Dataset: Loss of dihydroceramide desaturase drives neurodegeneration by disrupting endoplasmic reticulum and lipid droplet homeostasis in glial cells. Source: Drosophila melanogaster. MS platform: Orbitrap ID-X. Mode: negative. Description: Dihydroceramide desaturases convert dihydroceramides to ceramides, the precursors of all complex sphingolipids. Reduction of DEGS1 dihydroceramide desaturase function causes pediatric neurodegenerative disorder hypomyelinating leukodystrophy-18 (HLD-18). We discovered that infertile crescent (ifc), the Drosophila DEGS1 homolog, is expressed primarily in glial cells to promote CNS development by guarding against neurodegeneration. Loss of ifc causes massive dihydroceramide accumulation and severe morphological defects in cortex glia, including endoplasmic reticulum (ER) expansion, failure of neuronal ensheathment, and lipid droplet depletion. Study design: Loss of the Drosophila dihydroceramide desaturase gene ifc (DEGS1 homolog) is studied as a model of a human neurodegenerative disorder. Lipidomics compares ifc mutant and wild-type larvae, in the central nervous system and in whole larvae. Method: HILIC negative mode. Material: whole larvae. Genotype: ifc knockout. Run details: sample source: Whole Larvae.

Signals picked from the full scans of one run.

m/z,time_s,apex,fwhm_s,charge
115.040,73,1.5e5,2,-
217.119,73,1.2e5,2,-
213.125,73,1.1e5,2,-
169.075,73,1.1e5,2,-
582.342,73,1.0e5,2,1
339.157,73,8.1e4,2,-
556.327,73,7.6e4,2,-
92.025,73,6.6e4,3,-
134.047,73,6.1e4,2,-
344.035,73,4.8e4,2,-
202.051,73,4.6e4,2,-
315.023,73,4.0e4,1,-
255.033,73,3.9e4,1,-
580.327,73,3.7e4,2,-
204.096,73,3.1e4,2,-
400.221,73,2.9e4,2,-
190.051,73,2.4e4,2,-
163.061,73,2.3e4,2,-
840.003,73,2.3e4,2,3
251.104,73,2.1e4,2,-
271.155,73,2.1e4,3,-
324.194,73,2.0e4,3,-
259.192,73,2.0e4,2,-
161.046,73,1.9e4,16,-
169.098,73,1.8e4,14,-
200.093,73,1.7e4,3,-
325.074,73,1.5e4,2,-
176.039,73,1.4e4,4,-
295.121,73,1.3e4,4,-
359.193,73,1.2e4,2,-
88.040,74,1.8e5,3,-
201.113,74,1.4e5,2,1
131.071,74,1.3e5,2,-
208.062,74,1.2e5,2,-
208.098,74,1.1e5,2,-
130.051,74,1.1e5,3,-
554.310,74,1.1e5,2,1
160.061,74,1.0e5,2,-
355.096,74,9.3e4,2,1
437.214,74,8.2e4,1,-
78.959,74,8.0e4,2,-
244.130,74,7.6e4,2,-
221.093,74,6.8e4,2,-
146.082,74,5.5e4,2,-
99.045,74,5.4e4,3,-
487.650,74,4.9e4,3,2
96.970,74,4.5e4,3,-
145.051,74,4.2e4,2,-
258.146,74,4.1e4,2,-
204.088,74,3.4e4,2,-
215.129,74,3.4e4,2,-
101.024,74,3.3e4,3,-
201.088,74,3.2e4,2,-
528.296,74,3.2e4,2,-
245.140,74,3.1e4,3,-
267.147,74,3.1e4,2,-
100.053,74,2.9e4,2,-
293.116,74,2.9e4,2,-
179.046,74,2.6e4,2,-
222.077,74,2.5e4,2,-
225.113,74,2.5e4,2,-
225.088,74,2.4e4,2,-
486.641,74,2.2e4,2,-
123.045,74,2.0e4,16,-
94.982,74,1.9e4,5,-
189.077,74,1.8e4,5,-
226.054,74,1.7e4,2,-
373.114,74,1.6e4,3,-
165.032,74,1.4e4,2,-
274.094,74,1.3e4,2,-
231.007,74,1.5e5,3,1
179.035,74,6.2e4,3,-
129.019,74,4.8e4,3,-
316.121,74,3.8e4,2,1
217.108,74,2.7e4,4,-
311.126,74,2.0e4,2,-
115.021,74,2.0e4,2,-
455.318,74,1.6e4,3,-
173.093,74,1.5e4,3,-
116.035,75,4.1e4,7,-
748.344,75,1.5e4,3,-
181.051,75,7.9e4,4,-
221.012,75,2.2e4,3,-
71.014,75,2.2e4,5,-
171.066,76,6.9e4,3,-
292.100,76,6.3e4,3,1
259.130,76,2.0e4,4,-
119.035,76,1.8e4,4,-
173.082,76,1.2e5,2,-
224.057,76,4.8e4,3,-
127.076,76,2.5e4,4,-
291.104,76,1.5e4,3,-
323.125,76,1.4e4,3,-
790.524,77,4.1e4,8,-
147.030,77,2.9e4,8,-
185.022,77,1.3e5,3,-
129.019,77,4.3e4,3,-
146.046,77,3.2e4,4,-
114.020,77,3.0e4,5,-
110.976,77,2.6e4,9,-
141.031,77,2.2e4,7,-
86.037,77,1.2e4,3,-
115.004,78,1.8e4,6,-
155.010,78,1.5e4,4,-
194.077,78,1.4e4,9,-
820.567,78,1.4e4,12,1
712.494,78,1.2e4,4,-
175.061,78,3.7e4,14,1
154.026,78,1.3e4,10,-
97.041,79,9.1e4,5,1
714.511,79,1.7e4,5,-
194.078,79,1.3e4,4,-
230.059,80,2.0e4,12,-
128.035,81,1.5e5,5,-
90.028,81,7.3e4,2,-
818.558,81,4.8e4,10,1
764.510,81,2.4e4,3,-
816.542,81,2.2e4,10,-
179.056,81,1.9e4,9,-
792.542,82,4.1e4,9,-
82.954,82,1.3e4,11,-
818.558,83,5.7e4,6,1
791.530,83,2.7e4,8,-
793.545,83,1.9e4,11,1
844.573,83,1.5e4,8,-
816.544,84,2.0e4,8,1
93.035,84,2.2e4,10,-
88.040,85,7.9e4,8,-
790.526,85,5.7e4,12,-
764.511,85,2.6e4,9,-
194.078,85,1.3e4,3,-
131.035,85,3.7e4,13,-
73.030,86,6.1e4,8,-
87.045,86,3.4e4,9,1
128.035,87,1.4e5,4,-
135.945,87,7.2e4,12,-
90.028,87,5.4e4,10,-
130.041,87,1.5e4,8,-
792.541,88,2.4e4,8,1
130.931,88,1.8e4,12,-
108.996,89,1.2e5,16,-
144.045,89,1.1e5,11,-
119.025,89,3.7e4,11,-
76.970,89,8.2e4,14,-
135.945,90,1.1e5,3,-
143.108,90,8.3e4,10,1
129.092,90,3.0e4,8,-
115.076,91,4.2e4,9,1
91.022,91,1.0e5,7,-
157.052,91,1.5e4,4,-
88.040,92,8.0e4,7,-
159.031,92,3.6e4,7,-
128.035,92,1.5e5,6,-
116.025,92,5.2e4,5,-
82.030,92,2.1e4,16,-
141.021,93,5.6e4,13,-
137.941,94,1.3e5,4,-
126.905,94,3.5e4,4,-
157.052,94,2.7e4,3,-
151.040,95,9.0e4,4,-
122.025,95,7.6e4,5,-
141.021,95,6.5e4,2,-
257.078,95,1.9e4,13,-
172.958,95,1.6e4,14,-
792.541,95,1.6e4,5,1
92.025,95,9.2e4,3,-
90.010,95,5.9e4,11,-
133.051,95,4.9e4,16,-
137.941,96,1.7e5,1,-
165.019,96,6.2e4,11,1
110.976,96,1.7e4,13,-
166.054,97,1.6e5,14,1
128.035,97,1.6e5,3,-
157.052,97,5.5e4,2,-
325.184,97,2.2e4,5,-
714.511,97,1.3e4,11,-
109.942,97,5.6e4,6,-
159.031,97,4.6e4,7,-
208.098,97,3.1e4,9,1
231.135,97,1.2e4,6,-
83.025,98,1.6e5,2,-
92.025,98,1.1e5,7,-
107.025,98,5.9e4,8,-
130.041,98,3.7e4,9,-
100.023,98,2.5e4,3,-
128.035,98,1.7e5,3,-
433.114,98,1.3e4,6,1
116.025,100,7.7e4,8,-
123.045,100,2.3e4,5,-
162.023,100,1.5e4,10,-
790.528,100,1.3e4,3,-
144.045,100,1.7e5,3,-
127.076,100,5.0e4,4,1
110.940,101,1.9e5,2,1
90.028,101,1.0e5,2,-
201.125,101,6.0e4,6,-
154.947,101,1.9e4,12,-
342.228,101,1.3e4,5,-
171.066,101,1.3e5,8,-
76.970,101,7.8e4,9,-
119.025,101,7.3e4,6,-
109.942,101,6.8e4,3,-
144.012,101,6.2e4,5,-
112.052,101,6.1e4,20,-
277.123,101,5.7e4,6,1
222.044,101,4.9e4,8,1
130.041,101,3.7e4,2,-
311.169,101,2.4e4,12,-
87.010,101,2.0e4,5,-
433.115,101,1.6e4,3,-
100.023,102,5.3e4,7,-
106.041,102,4.8e4,14,-
96.960,102,2.3e4,12,-
98.967,102,1.3e4,11,-
339.200,102,1.3e4,11,-
105.046,102,1.2e4,22,-
92.025,102,1.4e5,6,-
117.929,102,4.6e4,10,-
237.125,102,2.7e4,11,-
114.934,102,2.1e4,11,-
108.020,102,2.0e4,20,-
158.036,102,1.7e4,15,-
123.028,102,1.4e4,8,-
121.041,103,6.8e4,9,-
95.025,103,4.2e4,13,-
96.977,103,2.5e4,9,-
109.041,103,1.8e4,28,-
162.031,103,1.7e4,12,-
144.020,103,1.6e4,13,-
90.010,103,7.2e4,8,-
109.942,103,6.8e4,2,-
111.020,103,5.2e4,7,-
123.045,103,3.6e4,3,-
120.057,103,2.6e4,13,-
91.030,103,1.7e5,20,1
112.986,103,6.5e4,12,-
99.926,103,4.1e4,12,-
139.938,103,4.0e4,12,-
85.004,103,2.6e4,13,-
144.057,103,1.7e4,14,-
166.018,103,1.4e4,2,-
161.047,103,1.3e4,9,-
476.279,104,1.2e5,4,1
119.025,104,8.5e4,3,-
76.970,104,8.0e4,3,-
157.052,104,7.8e4,8,-
117.929,104,5.7e4,2,-
159.031,104,4.4e4,5,-
96.009,104,3.1e4,11,-
120.020,104,2.2e4,9,-
126.935,104,1.6e4,11,-
141.021,104,8.7e4,9,-
144.012,104,7.8e4,3,-
107.025,104,7.2e4,7,-
96.970,104,5.5e4,11,-
114.056,104,4.7e4,22,-
133.041,104,3.1e4,13,-
88.004,104,3.0e4,11,-
111.937,104,2.6e4,11,-
137.036,104,2.2e4,12,-
118.041,104,1.9e4,13,-
114.936,105,1.7e5,2,-
195.080,105,1.5e5,2,-
186.114,105,1.4e5,2,-
422.230,105,1.4e5,2,-
92.025,105,1.4e5,2,-
645.354,105,1.0e5,2,1
648.372,105,9.8e4,2,-
116.025,105,9.1e4,4,-
116.934,105,7.1e4,8,-
153.023,105,5.9e4,13,-
123.902,105,5.7e4,3,-
98.025,105,5.3e4,23,-
193.075,105,4.8e4,2,-
123.020,105,4.5e4,3,-
232.119,105,4.4e4,2,-
253.218,105,4.2e4,3,-
143.035,105,4.1e4,5,-
367.189,105,3.8e4,3,-
147.030,105,3.6e4,10,-
219.081,105,3.2e4,2,-
279.136,105,3.1e4,3,-
112.004,105,3.0e4,18,-
201.088,105,3.0e4,3,-
74.025,105,2.9e4,18,-
150.056,105,2.1e4,3,-
318.167,105,1.9e4,3,-
94.005,105,1.8e4,5,-
122.036,105,1.7e4,14,-
84.009,105,1.6e4,2,-
215.056,105,1.4e4,3,-
373.114,105,1.3e4,3,-
161.009,105,1.5e5,2,-
130.051,105,1.1e5,6,-
270.110,105,9.5e4,3,-
173.489,105,8.8e4,3,-
257.078,105,7.6e4,2,-
556.327,105,7.1e4,2,-
232.056,105,7.0e4,2,-
673.386,105,6.5e4,2,-
225.088,105,6.5e4,2,-
321.147,105,6.1e4,2,-
251.104,105,5.9e4,2,-
554.311,105,5.6e4,2,-
374.124,105,5.6e4,1,-
508.185,105,5.4e4,1,-
221.030,105,5.4e4,1,-
582.342,105,5.3e4,3,-
153.031,105,5.3e4,2,-
99.009,105,5.2e4,2,-
172.063,105,5.0e4,3,-
145.051,105,4.9e4,2,-
176.072,105,4.2e4,3,-
102.020,105,4.2e4,2,-
144.030,105,3.8e4,2,-
210.052,105,3.8e4,2,-
101.024,105,3.5e4,4,-
325.184,105,3.4e4,8,-
425.111,105,3.4e4,4,-
297.036,105,3.2e4,3,-
288.156,105,3.1e4,3,-
313.093,105,3.0e4,2,-
110.025,105,2.9e4,7,-
111.009,105,2.8e4,2,-
103.004,105,2.5e4,10,-
274.094,105,2.5e4,2,-
125.900,105,2.3e4,3,-
378.177,105,2.3e4,3,-
188.093,105,2.1e4,3,-
323.162,105,2.1e4,3,-
480.312,105,2.0e4,3,-
190.051,105,1.8e4,3,-
374.218,105,1.7e4,3,-
134.061,105,1.7e4,5,-
359.193,105,1.7e4,3,-
99.045,105,1.7e4,5,-
135.056,105,1.3e4,6,-
71.014,106,1.4e5,3,-
107.050,106,1.4e5,2,-
513.082,106,8.8e4,3,-
138.031,106,8.4e4,3,-
125.036,106,3.4e4,5,-
221.006,106,2.9e4,2,-
113.024,106,1.9e4,3,-
337.093,106,1.6e4,5,-
100.040,106,1.3e4,3,-
173.045,106,1.2e4,5,-
102.056,106,4.4e4,3,-
400.220,106,4.3e4,3,-
149.046,106,2.6e4,4,-
221.093,107,1.8e5,3,1
153.056,107,1.3e5,3,-
403.124,107,6.8e4,2,-
131.071,107,5.9e4,3,-
292.100,107,5.9e4,3,-
267.147,107,4.7e4,4,-
291.104,107,2.0e4,2,-
281.099,107,1.5e4,4,-
345.177,107,1.4e4,4,-
383.098,107,1.3e4,3,-
256.037,107,1.5e5,2,2
244.130,107,7.9e4,4,1
173.488,107,7.6e4,5,-
316.121,107,6.3e4,3,-
437.215,107,5.7e4,3,1
258.146,107,5.7e4,4,-
651.155,107,5.1e4,2,-
222.077,107,3.5e4,4,-
122.037,107,2.1e4,6,-
278.115,107,1.8e4,4,-
274.121,107,1.7e4,2,-
371.099,107,1.7e4,4,-
651.160,107,3.7e4,3,-
252.088,107,1.7e4,3,-
315.124,107,1.5e4,2,-
585.057,108,5.9e4,4,-
339.157,108,5.1e4,4,1
329.066,108,5.0e4,3,-
513.083,108,4.6e4,2,-
146.082,108,4.4e4,3,-
215.129,108,1.7e4,2,-
204.088,108,1.7e4,4,-
325.074,108,1.5e4,3,-
160.061,108,1.0e5,5,-
221.012,108,6.6e4,4,-
254.982,108,6.5e4,4,-
167.035,108,4.3e4,6,-
201.058,108,1.8e4,4,-
337.142,108,1.8e4,3,-
142.051,108,1.6e4,6,-
238.072,108,1.6e4,3,-
154.051,108,1.5e4,4,-
318.109,109,7.4e4,3,1
135.045,109,6.2e4,6,1
119.035,109,5.8e4,6,-
268.094,109,4.7e4,5,-
163.040,109,4.2e4,4,-
250.039,109,3.4e4,4,-
292.025,109,3.1e4,4,-
277.120,109,2.6e4,6,1
